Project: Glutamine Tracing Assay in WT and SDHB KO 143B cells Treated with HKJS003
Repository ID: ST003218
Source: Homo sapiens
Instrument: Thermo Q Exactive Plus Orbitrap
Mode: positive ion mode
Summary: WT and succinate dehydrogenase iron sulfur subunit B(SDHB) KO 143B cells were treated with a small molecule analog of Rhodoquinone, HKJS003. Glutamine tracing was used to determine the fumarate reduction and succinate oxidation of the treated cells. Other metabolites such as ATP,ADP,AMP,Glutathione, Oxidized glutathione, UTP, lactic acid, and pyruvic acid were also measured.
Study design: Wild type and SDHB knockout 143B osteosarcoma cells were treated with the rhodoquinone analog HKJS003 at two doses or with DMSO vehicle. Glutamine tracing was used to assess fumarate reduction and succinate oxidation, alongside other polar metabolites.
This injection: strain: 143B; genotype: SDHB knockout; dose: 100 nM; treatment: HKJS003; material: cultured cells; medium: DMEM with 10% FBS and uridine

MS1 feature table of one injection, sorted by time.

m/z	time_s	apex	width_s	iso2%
116.076	406	3.8e5	14	-
163.111	406	2.2e5	14	-
116.083	406	2.0e5	9	-
116.061	406	1.7e5	13	-
121.094	406	1.5e5	14	-
116.030	406	1.2e5	14	-
116.058	406	1.1e5	14	-
127.087	406	9.7e4	120	-
131.118	406	8.7e4	131	-
158.137	406	6.2e4	35	-
71.063	408	4.9e5	14	-
138.053	408	3.3e5	14	-
143.069	408	1.4e5	20	-
124.089	408	1.2e5	13	-
172.097	408	7.9e4	37	-
286.238	408	7.8e4	53	-
208.133	408	5.8e4	33	-
500.188	408	5.8e4	11	-
128.082	408	5.6e4	27	-
144.175	408	5.5e4	30	-
164.107	408	5.2e4	66	-
327.158	409	2.0e5	14	-
225.131	409	1.9e5	61	-
192.074	409	1.5e5	26	-
73.076	409	1.5e5	13	-
213.112	409	1.5e5	14	-
220.037	409	9.2e4	16	-
105.045	409	8.8e4	6	-
106.065	409	7.4e4	23	-
109.065	409	7.2e4	20	-
205.066	409	5.5e4	13	-
83.086	409	5.3e4	88	-
367.127	409	4.7e4	16	-
191.130	411	2.3e5	13	-
160.097	411	1.8e5	11	-
73.070	411	1.6e5	16	-
109.076	411	1.5e5	22	-
225.173	411	1.5e5	102	-
206.081	411	1.3e5	14	-
160.076	411	1.2e5	17	-
103.055	411	1.2e5	20	-
96.069	411	7.7e4	16	-
152.071	411	7.1e4	16	-
320.054	411	5.6e4	11	-
168.123	411	4.0e4	19	-
106.087	411	3.9e4	24	-
129.139	412	3.3e5	92	-
164.071	412	2.0e5	14	-
132.081	412	1.6e5	17	-
260.197	412	1.5e5	36	-
273.090	412	9.4e4	10	-
126.092	412	8.6e4	20	-
445.165	412	8.5e4	16	-
227.079	412	7.8e4	11	-
120.102	412	7.6e4	16	-
385.137	412	6.2e4	9	-
134.064	412	6.2e4	90	-
116.088	412	6.1e4	16	-
204.063	413	5.9e5	14	-
118.065	413	5.8e5	16	-
241.155	413	4.4e5	16	-
211.105	413	3.7e5	14	-
183.079	413	3.4e5	19	-
223.108	413	2.9e5	16	-
133.099	413	2.6e5	4	-
137.060	413	1.6e5	17	-
89.108	413	1.4e5	140	-
632.157	413	1.1e5	14	-
107.049	413	9.9e4	16	-
566.198	413	7.5e4	10	-
144.081	413	7.4e4	20	-
522.170	413	7.1e4	11	-
405.200	413	7.1e4	39	-
166.064	413	6.6e4	14	-
457.191	413	5.7e4	10	-
273.108	413	5.6e4	26	-
247.129	413	4.8e4	9	-
155.118	413	4.6e4	14	-
195.138	413	4.2e4	53	-
182.073	415	2.8e5	13	-
163.054	415	1.9e5	42	-
437.133	415	1.4e5	19	-
260.058	415	1.2e5	13	-
267.072	415	9.1e4	19	-
140.082	415	7.1e4	100	-
426.151	415	6.8e4	9	-
120.091	415	5.9e4	59	-
391.284	415	5.6e4	43	-
84.064	415	4.9e4	22	-
247.106	415	4.7e4	14	-
163.133	415	4.4e4	62	-
104.107	416	4.0e5	7	-
429.101	416	2.5e5	19	-
211.200	416	2.4e5	122	-
242.019	416	2.0e5	23	-
126.103	416	1.2e5	20	-
171.090	416	8.6e4	20	-
307.065	416	7.4e4	20	-
182.065	416	6.6e4	13	-
222.112	416	6.5e4	38	-
